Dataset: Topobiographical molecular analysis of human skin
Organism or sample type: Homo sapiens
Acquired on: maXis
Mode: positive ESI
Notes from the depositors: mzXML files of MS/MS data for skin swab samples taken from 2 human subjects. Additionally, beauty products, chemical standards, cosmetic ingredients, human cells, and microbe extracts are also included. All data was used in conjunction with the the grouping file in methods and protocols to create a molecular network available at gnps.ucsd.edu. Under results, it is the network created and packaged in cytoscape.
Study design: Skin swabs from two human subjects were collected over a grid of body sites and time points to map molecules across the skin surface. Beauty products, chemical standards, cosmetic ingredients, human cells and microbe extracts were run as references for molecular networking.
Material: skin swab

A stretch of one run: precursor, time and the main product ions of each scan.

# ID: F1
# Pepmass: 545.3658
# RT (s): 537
m/z	Abundance
265.085	100
185.112	71
266.080	36
293.890	28
405.237	24
337.094	23
477.323	23
478.309	23
217.146	22
146.980	20

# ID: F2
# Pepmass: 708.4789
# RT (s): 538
m/z	Abundance
365.134	100
663.451	41
366.136	27
439.200	20
495.262	19
664.453	18
383.135	16
327.078	8
367.138	7
665.462	6

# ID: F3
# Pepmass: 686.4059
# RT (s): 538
m/z	Abundance
233.073	100
384.143	98
328.099	91
385.147	87
666.470	78
233.175	72
683.547	70
380.261	63
607.484	63
665.455	59

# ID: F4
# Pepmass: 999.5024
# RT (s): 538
m/z	Abundance
337.103	100
338.104	24
685.429	19
686.438	10
339.106	5
337.191	3
495.251	3
687.446	3
115.112	3
963.747	3

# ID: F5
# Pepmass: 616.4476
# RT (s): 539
m/z	Abundance
599.450	100
327.249	96
255.193	80
473.308	49
600.453	41
329.155	39
455.297	34
129.053	34
201.111	31
474.312	21

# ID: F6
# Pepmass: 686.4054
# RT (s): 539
m/z	Abundance
665.456	100
666.461	66
117.087	64
175.131	62
368.147	55
683.572	53
205.081	52
621.425	50
384.134	47
440.226	44

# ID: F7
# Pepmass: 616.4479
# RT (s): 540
m/z	Abundance
327.250	100
599.449	97
473.306	77
255.193	68
600.451	36
329.157	36
111.042	32
201.109	29
455.297	27
129.053	23

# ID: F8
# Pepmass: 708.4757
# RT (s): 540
m/z	Abundance
365.135	100
663.451	49
366.136	37
439.200	25
383.139	23
495.266	17
664.457	16
384.143	15
327.073	15
440.202	10

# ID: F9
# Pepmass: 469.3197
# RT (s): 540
m/z	Abundance
175.014	100
195.136	12
315.171	12
177.123	10
455.321	9
193.030	9
451.378	7
176.017	6
407.182	5
196.140	5

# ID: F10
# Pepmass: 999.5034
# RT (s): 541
m/z	Abundance
337.102	100
338.106	22
686.437	13
685.431	12
405.230	5
339.109	5
995.783	4
175.139	4
259.208	4
243.174	4

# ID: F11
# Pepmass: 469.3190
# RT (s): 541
m/z	Abundance
175.013	100
195.135	13
315.168	13
176.017	12
177.125	6
193.024	6
107.085	6
329.184	5
133.085	5
196.137	5

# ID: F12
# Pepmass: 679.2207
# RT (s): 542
m/z	Abundance
365.134	100
663.451	63
337.102	42
439.200	36
664.455	36
383.139	34
366.137	31
327.074	23
495.264	20
283.260	18

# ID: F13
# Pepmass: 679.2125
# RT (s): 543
m/z	Abundance
365.133	100
337.102	59
663.447	47
366.137	30
439.201	24
383.138	23
664.454	18
338.105	13
327.074	11
440.206	11

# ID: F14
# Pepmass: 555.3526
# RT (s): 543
m/z	Abundance
177.089	100
105.033	31
389.262	14
109.063	11
193.123	11
189.107	10
275.060	10
179.089	10
98.980	9
161.138	9

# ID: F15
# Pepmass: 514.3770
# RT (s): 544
m/z	Abundance
177.090	100
175.013	96
469.343	42
315.169	34
255.121	26
377.191	26
337.111	15
193.022	15
470.346	14
329.187	14

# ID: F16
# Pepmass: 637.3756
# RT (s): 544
m/z	Abundance
173.150	100
337.102	62
269.719	47
298.736	44
243.171	39
347.278	38
175.124	37
185.131	35
463.357	35
231.196	32

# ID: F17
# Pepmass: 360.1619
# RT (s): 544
m/z	Abundance
163.073	100
105.032	21
164.076	12
106.035	6
107.966	4
343.257	2

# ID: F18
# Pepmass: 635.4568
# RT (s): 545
m/z	Abundance
627.978	100
627.477	95
115.110	91
632.579	88
337.098	78
283.262	74
633.429	74
141.111	53
365.132	47
632.446	46

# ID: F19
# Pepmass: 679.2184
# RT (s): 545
m/z	Abundance
365.133	100
337.102	49
366.137	29
663.452	20
338.106	10
439.199	8
676.608	8
283.258	8
367.138	7
664.456	7

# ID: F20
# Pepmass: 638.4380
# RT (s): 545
m/z	Abundance
635.487	100
635.987	96
636.493	43
141.112	34
629.452	32
626.970	30
337.101	27
627.479	21
625.459	18
125.093	17

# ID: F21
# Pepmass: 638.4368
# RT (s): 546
m/z	Abundance
635.487	100
635.989	99
636.490	82
173.152	39
627.476	32
115.109	28
626.975	27
117.089	17
629.454	17
627.981	17

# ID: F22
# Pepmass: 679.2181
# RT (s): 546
m/z	Abundance
365.134	100
337.103	54
366.137	20
338.108	14
663.454	11
283.260	8
676.604	7
664.461	6
367.135	5
284.266	4

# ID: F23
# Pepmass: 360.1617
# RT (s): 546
m/z	Abundance
163.074	100
105.032	32
164.078	12
106.037	5
165.081	2

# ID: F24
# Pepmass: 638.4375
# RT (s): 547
m/z	Abundance
635.487	100
635.989	85
636.488	49
626.977	42
627.480	21
627.973	21
173.150	13
115.111	13
629.445	11
231.192	8

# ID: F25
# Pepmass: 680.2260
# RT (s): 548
m/z	Abundance
365.134	100
337.102	54
366.137	28
338.108	12
663.453	7
676.606	5
664.457	5
339.104	5
677.618	4
383.133	4

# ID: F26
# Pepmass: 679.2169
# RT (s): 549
m/z	Abundance
365.134	100
337.102	50
366.137	22
283.260	11
338.105	7
663.447	5
676.615	4
339.108	3
367.141	3
677.605	2

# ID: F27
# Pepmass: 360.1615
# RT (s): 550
m/z	Abundance
163.074	100
105.033	23
164.077	12
106.035	4
165.076	2

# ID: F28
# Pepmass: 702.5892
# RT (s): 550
m/z	Abundance
365.133	100
309.276	76
310.278	22
700.521	13
700.599	11
307.258	11
211.141	8
271.272	8
284.270	8
314.298	8

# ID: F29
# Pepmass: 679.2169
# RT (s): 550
m/z	Abundance
365.134	100
337.104	65
366.137	27
338.107	13
283.261	9
676.607	4
367.139	3
284.267	3
663.455	3
339.110	3

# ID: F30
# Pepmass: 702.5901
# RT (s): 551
m/z	Abundance
365.134	100
309.277	52
233.175	9
310.290	8
337.102	8
183.097	7
361.229	7
686.613	7
163.067	6
493.322	6

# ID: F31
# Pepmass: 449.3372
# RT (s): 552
m/z	Abundance
365.135	100
433.203	40
405.349	37
141.110	30
173.077	29
310.282	29
266.843	26
267.087	26
434.199	26
366.128	25

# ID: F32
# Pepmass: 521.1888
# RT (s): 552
m/z	Abundance
263.156	100
177.086	81
363.165	81
366.132	72
519.406	65
283.172	56
334.219	56
365.141	56
105.033	53
133.098	51

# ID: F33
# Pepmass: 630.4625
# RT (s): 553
m/z	Abundance
341.267	100
613.468	48
614.471	33
283.262	28
342.267	26
343.174	16
469.315	16
215.128	15
111.042	15
129.054	14

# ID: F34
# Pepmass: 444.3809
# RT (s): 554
m/z	Abundance
309.276	100
310.282	21
163.132	12
177.086	10
399.245	9
309.092	9
141.157	8
374.241	8
315.130	8
145.135	8

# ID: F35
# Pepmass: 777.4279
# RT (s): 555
m/z	Abundance
417.184	100
774.569	73
757.494	69
385.794	65
756.486	62
286.864	58
105.034	56
377.195	54
411.405	52
773.563	52

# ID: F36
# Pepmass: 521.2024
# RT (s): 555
m/z	Abundance
365.124	100
519.404	69
105.034	48
195.114	46
214.960	46
221.136	46
223.092	44
251.113	43
378.294	43
141.157	41

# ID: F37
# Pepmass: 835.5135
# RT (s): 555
m/z	Abundance
365.139	100
709.415	96
801.233	61
495.295	56
291.190	51
814.571	49
145.098	47
260.243	47
183.097	46
368.242	46

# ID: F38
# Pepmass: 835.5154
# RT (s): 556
m/z	Abundance
365.135	100
495.292	70
709.408	68
309.273	56
564.361	49
328.742	40
710.401	40
832.108	38
833.614	37
184.075	36

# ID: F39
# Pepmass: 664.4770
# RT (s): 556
m/z	Abundance
656.493	100
366.139	64
662.487	59
337.100	57
377.228	47
655.993	43
660.949	39
425.858	37
271.200	36
661.530	36

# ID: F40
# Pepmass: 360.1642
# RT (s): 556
m/z	Abundance
163.073	100
105.032	28
164.077	12
106.034	6

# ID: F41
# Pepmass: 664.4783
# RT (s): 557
m/z	Abundance
656.498	100
365.134	77
655.994	75
117.091	68
231.196	65
661.515	60
337.097	45
175.131	41
115.110	40
657.488	39

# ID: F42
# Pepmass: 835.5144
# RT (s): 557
m/z	Abundance
709.405	100
365.133	61
832.602	58
795.537	40
384.951	36
356.784	35
563.361	32
815.572	32
141.105	31
415.269	31

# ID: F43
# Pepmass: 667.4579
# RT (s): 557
m/z	Abundance
664.509	100
665.010	81
173.153	27
665.512	26
655.990	19
115.111	17
656.495	14
664.447	11
658.967	9
117.089	9

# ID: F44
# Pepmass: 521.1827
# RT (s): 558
m/z	Abundance
519.403	100
105.031	61
98.984	26
257.154	25
501.347	25
519.454	25
365.131	24
283.158	23
239.135	21
323.182	21

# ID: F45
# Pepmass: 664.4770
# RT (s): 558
m/z	Abundance
365.130	100
655.994	85
115.108	59
658.969	55
231.190	48
173.150	47
656.498	44
661.508	36
175.129	33
662.471	32

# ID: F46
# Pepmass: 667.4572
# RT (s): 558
m/z	Abundance
665.011	100
664.506	83
665.512	49
173.151	25
115.110	11
656.498	10
658.977	10
233.173	9
655.988	8
663.538	8

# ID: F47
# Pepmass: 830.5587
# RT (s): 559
m/z	Abundance
111.040	100
415.226	94
341.271	78
129.053	71
814.563	70
828.133	60
201.112	56
828.633	52
813.586	51
669.430	46

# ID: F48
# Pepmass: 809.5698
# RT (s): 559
m/z	Abundance
283.259	100
365.137	79
173.151	68
499.344	63
201.114	49
117.089	42
349.259	40
337.101	39
807.606	33
233.172	31

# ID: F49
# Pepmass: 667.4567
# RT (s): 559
m/z	Abundance
665.009	100
664.510	58
665.512	33
656.497	16
655.995	8
173.152	6
656.999	6
117.090	5
115.111	5
231.193	4

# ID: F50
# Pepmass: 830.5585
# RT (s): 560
m/z	Abundance
813.565	100
341.266	54
814.575	52
129.053	48
709.405	48
327.251	45
255.187	33
809.646	33
111.042	30
215.125	30

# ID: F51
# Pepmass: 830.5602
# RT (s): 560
m/z	Abundance
341.266	100
813.571	75
687.434	72
814.576	57
541.372	56
709.411	53
543.287	52
215.126	50
309.276	37
669.419	34

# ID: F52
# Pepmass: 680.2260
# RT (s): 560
m/z	Abundance
365.135	100
337.103	48
366.136	25
338.104	13
283.258	7
663.445	5
676.608	4
284.265	4
677.602	4
367.136	3

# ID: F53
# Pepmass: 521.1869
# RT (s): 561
m/z	Abundance
98.984	100
378.183	100
243.943	71
321.176	63
387.783	63
190.899	61
239.010	61
455.325	61
154.073	59
204.145	59

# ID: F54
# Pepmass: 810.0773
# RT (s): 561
m/z	Abundance
283.260	100
173.152	37
337.099	33
284.264	25
117.089	23
365.128	20
231.194	20
499.339	17
175.129	15
578.441	13

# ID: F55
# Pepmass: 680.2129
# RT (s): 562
m/z	Abundance
365.134	100
337.103	45
366.135	18
338.107	12
367.138	7
283.261	7
339.108	4
677.606	3
663.439	3
676.611	3

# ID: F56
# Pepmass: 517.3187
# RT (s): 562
m/z	Abundance
177.087	100
377.192	24
105.031	21
323.293	17
515.348	16
477.311	13
98.982	11
178.092	11
365.135	10
378.193	10

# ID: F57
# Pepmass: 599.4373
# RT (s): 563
m/z	Abundance
411.360	100
412.364	46
413.366	10
365.131	9
277.176	9
597.446	7
296.189	6
97.096	5
339.121	5
105.066	5

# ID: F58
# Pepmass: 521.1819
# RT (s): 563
m/z	Abundance
141.162	100
323.294	96
193.122	89
216.918	83
379.298	76
163.072	72
179.097	61
226.951	61
106.038	59
135.082	57

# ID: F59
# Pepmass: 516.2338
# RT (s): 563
m/z	Abundance
177.089	100
377.189	34
105.032	19
178.090	10
117.091	8
233.121	7
315.179	7
123.946	7
234.029	7
406.247	6

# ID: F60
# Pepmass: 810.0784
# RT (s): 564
m/z	Abundance
283.261	100
284.263	57
173.151	42
365.134	32
233.174	30
291.215	23
117.088	22
115.111	20
133.086	18
231.192	17

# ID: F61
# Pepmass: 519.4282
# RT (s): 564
m/z	Abundance
177.089	100
98.982	64
105.034	47
377.190	32
141.162	31
239.141	28
365.134	26
240.137	23
323.294	23
379.290	18

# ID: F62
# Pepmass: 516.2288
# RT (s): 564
m/z	Abundance
177.089	100
105.033	31
178.091	15
243.942	12
141.161	9
377.186	9
378.199	7
226.943	7
379.293	7
365.134	6

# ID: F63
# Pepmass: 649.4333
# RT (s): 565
m/z	Abundance
337.103	100
338.106	20
365.130	7
261.119	5
647.471	4
233.171	4
107.964	3
647.435	3
194.121	3
425.362	3

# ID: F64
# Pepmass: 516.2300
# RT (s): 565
m/z	Abundance
177.090	100
377.194	28
105.032	22
178.090	17
239.138	16
141.161	11
175.015	10
379.293	10
141.058	9
123.044	8

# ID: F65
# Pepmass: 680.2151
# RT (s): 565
m/z	Abundance
365.133	100
337.103	52
366.137	24
338.105	12
677.614	5
283.263	4
367.138	4
302.227	2
127.152	2
361.248	2

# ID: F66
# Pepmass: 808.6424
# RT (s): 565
m/z	Abundance
283.260	100
231.189	27
173.151	25
284.268	15
175.130	14
307.261	14
233.175	13
117.090	13
362.151	11
365.135	10

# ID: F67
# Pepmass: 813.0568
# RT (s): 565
m/z	Abundance
810.117	100
809.619	62
809.679	36
811.119	35
810.618	33
365.135	29
337.107	18
173.151	13
117.089	12
284.266	12

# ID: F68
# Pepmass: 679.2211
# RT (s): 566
m/z	Abundance
365.133	100
337.103	59
366.138	20
338.106	11
367.142	6
676.607	3
339.106	3

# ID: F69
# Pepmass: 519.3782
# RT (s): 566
m/z	Abundance
177.088	100
377.199	56
105.032	49
178.092	40
98.980	38
239.135	34
123.042	23
379.301	23
378.190	23
263.160	22

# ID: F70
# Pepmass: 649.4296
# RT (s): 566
m/z	Abundance
337.103	100
338.106	29
339.108	6
361.233	5
379.244	5
229.188	5
297.209	4
406.881	4
159.083	4
162.104	4

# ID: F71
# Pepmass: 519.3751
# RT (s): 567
m/z	Abundance
177.089	100
239.140	61
98.982	40
178.092	37
377.196	30
105.032	29
379.296	24
263.159	24
499.226	17
277.919	16

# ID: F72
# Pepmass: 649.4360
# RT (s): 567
m/z	Abundance
337.102	100
338.106	24
379.245	9
337.153	6
362.239	3
481.929	3
647.489	3
342.259	3
219.210	3
99.041	3

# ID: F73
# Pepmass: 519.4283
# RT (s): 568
m/z	Abundance
177.089	100
98.984	49
239.139	45
141.163	29
105.031	28
178.090	27
377.192	26
379.295	25
365.130	18
477.308	18

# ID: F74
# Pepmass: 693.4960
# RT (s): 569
m/z	Abundance
691.511	100
115.111	86
685.022	78
256.160	57
521.211	53
685.521	53
691.870	53
337.104	51
686.015	48
233.179	44

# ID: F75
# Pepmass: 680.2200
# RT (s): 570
m/z	Abundance
365.134	100
337.103	47
366.137	26
338.106	13
367.139	5
677.483	4
383.139	3
339.109	3
368.056	3
178.999	3

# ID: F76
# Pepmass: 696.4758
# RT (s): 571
m/z	Abundance
693.530	100
694.031	89
694.535	37
117.089	10
173.152	10
685.017	10
115.108	9
232.196	9
381.112	9
337.100	7

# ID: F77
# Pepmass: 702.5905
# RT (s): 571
m/z	Abundance
365.133	100
309.277	50
310.279	19
366.131	17
698.485	16
698.986	13
699.491	13
699.993	11
405.319	11
310.356	9

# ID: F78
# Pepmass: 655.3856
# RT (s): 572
m/z	Abundance
338.105	100
337.100	51
339.105	46
309.277	45
310.283	33
178.090	32
283.257	30
312.291	30
653.533	27
365.130	23

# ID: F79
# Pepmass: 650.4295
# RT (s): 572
m/z	Abundance
337.102	100
311.292	31
177.090	19
338.106	17
105.033	9
377.191	9
511.393	6
312.296	5
377.236	5
339.108	4

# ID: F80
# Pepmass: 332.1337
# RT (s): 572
m/z	Abundance
149.058	100
105.032	24
150.061	21
162.910	8
151.094	6
277.212	5
279.188	5
164.908	5

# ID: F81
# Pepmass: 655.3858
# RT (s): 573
m/z	Abundance
338.105	100
337.102	81
309.277	59
177.090	42
339.109	30
105.033	22
641.569	21
231.194	20
213.987	19
365.136	18

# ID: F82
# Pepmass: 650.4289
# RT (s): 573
m/z	Abundance
337.103	100
177.089	21
338.106	16
311.290	11
377.193	7
178.093	6
312.296	5
647.497	5
105.032	4
339.099	4

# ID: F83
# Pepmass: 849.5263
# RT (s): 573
m/z	Abundance
283.263	100
808.017	100
577.375	95
724.442	92
723.416	71
846.819	71
369.166	68
121.097	63
155.126	63
292.229	63

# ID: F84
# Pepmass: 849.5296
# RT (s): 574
m/z	Abundance
509.306	100
283.258	73
846.712	60
723.418	58
846.606	57
365.102	48
847.610	45
147.064	43
282.149	43
102.060	42

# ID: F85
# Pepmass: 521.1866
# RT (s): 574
m/z	Abundance
98.981	100
379.292	86
239.138	60
141.164	31
99.028	30
137.049	30
519.280	30
329.305	28
514.336	28
99.113	27

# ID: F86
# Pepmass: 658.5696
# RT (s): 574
m/z	Abundance
309.278	100
656.476	21
141.110	19
337.314	15
641.576	15
310.279	14
459.373	14
642.572	14
377.193	12
255.157	11

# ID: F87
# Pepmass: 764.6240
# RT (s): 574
m/z	Abundance
283.260	100
762.628	19
284.270	18
365.801	16
353.158	15
365.138	13
761.605	13
337.104	12
307.173	12
133.098	11

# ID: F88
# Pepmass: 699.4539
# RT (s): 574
m/z	Abundance
696.509	100
696.005	61
697.009	38
697.508	25
309.278	15
310.279	11
231.188	8
173.150	7
117.089	5
697.409	5

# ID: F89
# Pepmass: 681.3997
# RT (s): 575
m/z	Abundance
365.134	100
337.103	53
366.136	27
338.105	11
177.090	5
338.311	4
367.140	4
679.544	3
339.108	3
243.175	3

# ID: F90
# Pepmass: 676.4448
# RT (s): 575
m/z	Abundance
365.134	100
337.103	70
177.089	26
337.310	25
366.137	15
377.199	10
105.032	9
338.107	9
537.411	8
338.308	7

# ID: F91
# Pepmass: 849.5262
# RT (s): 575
m/z	Abundance
723.412	100
845.631	82
847.627	59
724.432	57
365.136	54
509.307	51
267.162	44
328.194	44
231.187	43
699.506	43

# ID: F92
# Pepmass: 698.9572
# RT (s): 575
m/z	Abundance
696.508	100
696.006	96
697.013	31
309.274	16
173.150	7
695.037	7
695.533	6
115.109	5
231.193	4
687.487	4

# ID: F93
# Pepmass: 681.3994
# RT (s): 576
m/z	Abundance
365.134	100
337.103	56
366.137	26
338.106	11
367.141	4
339.108	4
663.456	3
368.142	2

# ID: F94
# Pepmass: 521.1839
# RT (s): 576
m/z	Abundance
177.091	100
519.454	74
379.301	63
239.143	51
141.164	35
365.136	30
380.297	24
497.877	24
109.099	22
322.193	21

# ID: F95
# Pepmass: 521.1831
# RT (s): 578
m/z	Abundance
239.138	100
98.984	80
379.296	74
519.442	49
203.155	42
117.092	41
170.108	41
337.102	39
176.951	38
481.389	36

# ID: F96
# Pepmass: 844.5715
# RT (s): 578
m/z	Abundance
341.266	100
129.052	51
827.591	44
577.374	41
701.448	41
111.042	38
828.604	38
842.108	33
219.125	29
342.269	29

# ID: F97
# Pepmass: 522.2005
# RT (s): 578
m/z	Abundance
519.452	100
380.299	56
520.453	53
106.036	45
177.087	44
239.139	44
379.294	41
337.096	38
367.133	33
98.985	31

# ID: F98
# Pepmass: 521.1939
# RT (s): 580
m/z	Abundance
239.140	100
177.090	89
98.984	78
141.162	58
337.102	55
379.296	53
134.091	44
252.122	42
109.103	39
353.816	39

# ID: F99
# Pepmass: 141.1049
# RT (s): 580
m/z	Abundance
112.085	100
98.957	11
121.035	11

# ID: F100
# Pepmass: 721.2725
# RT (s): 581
m/z	Abundance
283.260	100
381.106	51
718.881	29
719.541	29
173.154	28
718.366	27
377.196	25
307.262	24
250.138	23
382.111	21
